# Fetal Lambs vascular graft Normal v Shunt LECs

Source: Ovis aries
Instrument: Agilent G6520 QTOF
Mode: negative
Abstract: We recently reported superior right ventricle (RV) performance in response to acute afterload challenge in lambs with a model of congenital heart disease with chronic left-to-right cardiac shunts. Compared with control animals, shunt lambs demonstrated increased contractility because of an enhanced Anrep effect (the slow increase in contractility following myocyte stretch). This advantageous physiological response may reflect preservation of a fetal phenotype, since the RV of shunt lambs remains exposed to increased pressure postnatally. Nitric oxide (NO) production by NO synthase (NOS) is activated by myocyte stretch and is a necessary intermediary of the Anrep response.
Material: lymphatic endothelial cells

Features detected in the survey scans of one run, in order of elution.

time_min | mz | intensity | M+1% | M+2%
31.42 | 342.958 | 1.1e3 | - | -
31.42 | 164.998 | 1.0e3 | - | -
31.42 | 496.877 | 8.9e2 | - | -
31.43 | 412.836 | 1.3e3 | - | -
31.43 | 247.053 | 9.3e2 | - | -
31.43 | 484.940 | 9.1e2 | - | -
31.45 | 177.045 | 8.8e2 | - | -
31.47 | 985.000 | 1.1e3 | - | -
31.47 | 969.006 | 9.2e2 | - | -
31.48 | 297.243 | 8.2e2 | - | -
31.50 | 363.008 | 8.6e2 | - | -
31.53 | 208.934 | 1.1e3 | - | -
31.53 | 233.922 | 9.7e2 | - | -
31.53 | 285.101 | 9.1e2 | - | -
31.53 | 402.977 | 8.7e2 | - | -
31.53 | 269.246 | 8.5e2 | - | -
31.55 | 202.034 | 8.4e2 | - | -
31.57 | 121.035 | 1.6e3 | - | -
31.57 | 194.935 | 1.4e3 | - | -
31.57 | 222.028 | 9.4e2 | - | -
31.58 | 203.018 | 9.7e2 | - | -
31.58 | 544.962 | 9.0e2 | - | -
31.60 | 233.044 | 1.6e3 | - | -
31.60 | 438.855 | 1.3e3 | - | -
31.60 | 223.021 | 9.4e2 | - | -
31.60 | 443.254 | 8.9e2 | - | -
31.62 | 295.226 | 9.1e2 | - | -
31.63 | 201.112 | 1.5e3 | - | -
31.63 | 276.945 | 1.4e3 | - | -
31.65 | 342.959 | 1.3e3 | - | -
31.67 | 305.216 | 1.5e3 | - | -
31.67 | 434.889 | 1.1e3 | - | -
31.67 | 220.921 | 9.9e2 | - | -
31.67 | 168.835 | 9.8e2 | - | -
31.67 | 323.007 | 8.5e2 | - | -
31.67 | 424.842 | 8.1e2 | - | -
31.68 | 807.992 | 1.2e3 | - | -
31.68 | 277.204 | 9.9e2 | - | -
31.70 | 208.070 | 1.2e3 | - | -
31.70 | 293.184 | 1.2e3 | - | -
31.70 | 361.006 | 9.0e2 | - | -
31.70 | 969.009 | 8.5e2 | - | -
31.72 | 135.970 | 1.4e3 | - | -
31.72 | 247.053 | 1.3e3 | - | -
31.73 | 256.900 | 9.5e2 | - | -
31.75 | 243.969 | 1.3e3 | - | -
31.77 | 218.923 | 1.3e3 | - | -
31.77 | 252.903 | 1.2e3 | - | -
31.77 | 297.153 | 9.2e2 | - | -
31.78 | 208.934 | 8.7e2 | - | -
31.78 | 482.941 | 8.4e2 | - | -
31.80 | 280.235 | 1.2e3 | - | -
31.80 | 182.963 | 1.0e3 | - | -
31.80 | 402.979 | 8.7e2 | - | -
31.82 | 984.989 | 1.2e3 | - | -
31.82 | 319.228 | 1.1e3 | - | -
31.82 | 241.218 | 9.2e2 | - | -
31.83 | 445.184 | 1.4e3 | - | -
31.83 | 258.922 | 1.1e3 | - | -
31.83 | 434.885 | 9.0e2 | - | -
31.83 | 181.003 | 8.3e2 | - | -
31.83 | 137.037 | 8.2e2 | - | -
31.85 | 354.851 | 8.7e2 | - | -
31.85 | 155.945 | 8.2e2 | - | -
31.87 | 286.909 | 1.2e3 | - | -
31.87 | 223.025 | 9.2e2 | - | -
31.88 | 406.865 | 1.1e3 | - | -
31.90 | 249.975 | 9.2e2 | - | -
31.90 | 470.880 | 8.1e2 | - | -
31.90 | 546.962 | 7.9e2 | - | -
31.92 | 304.987 | 1.6e3 | - | -
31.92 | 177.041 | 1.2e3 | - | -
31.92 | 171.101 | 1.0e3 | - | -
31.92 | 984.998 | 9.4e2 | - | -
31.92 | 1036.075 | 8.1e2 | - | -
31.92 | 460.908 | 8.0e2 | - | -
31.93 | 121.039 | 1.1e3 | - | -
31.93 | 855.978 | 1.0e3 | - | -
31.95 | 278.943 | 1.5e3 | - | -
31.95 | 196.879 | 1.3e3 | - | -
31.95 | 223.021 | 8.2e2 | - | -
31.97 | 256.898 | 1.2e3 | - | -
31.98 | 398.859 | 8.7e2 | - | -
31.98 | 241.214 | 8.3e2 | - | -
32.00 | 174.953 | 8.9e2 | - | -
32.02 | 438.854 | 1.6e3 | - | -
32.02 | 286.915 | 1.2e3 | - | -
32.02 | 280.238 | 9.0e2 | - | -
32.03 | 192.879 | 1.5e3 | - | -
32.03 | 208.068 | 1.2e3 | - | -
32.03 | 365.016 | 9.7e2 | - | -
32.03 | 182.965 | 9.0e2 | - | -
32.05 | 218.927 | 1.1e3 | - | -
32.07 | 445.190 | 1.1e3 | - | -
32.07 | 285.104 | 8.1e2 | - | -
32.08 | 233.044 | 1.7e3 | - | -
32.08 | 253.023 | 1.3e3 | - | -
32.08 | 278.946 | 1.2e3 | - | -
32.08 | 247.052 | 1.1e3 | - | -
32.08 | 361.009 | 1.0e3 | - | -
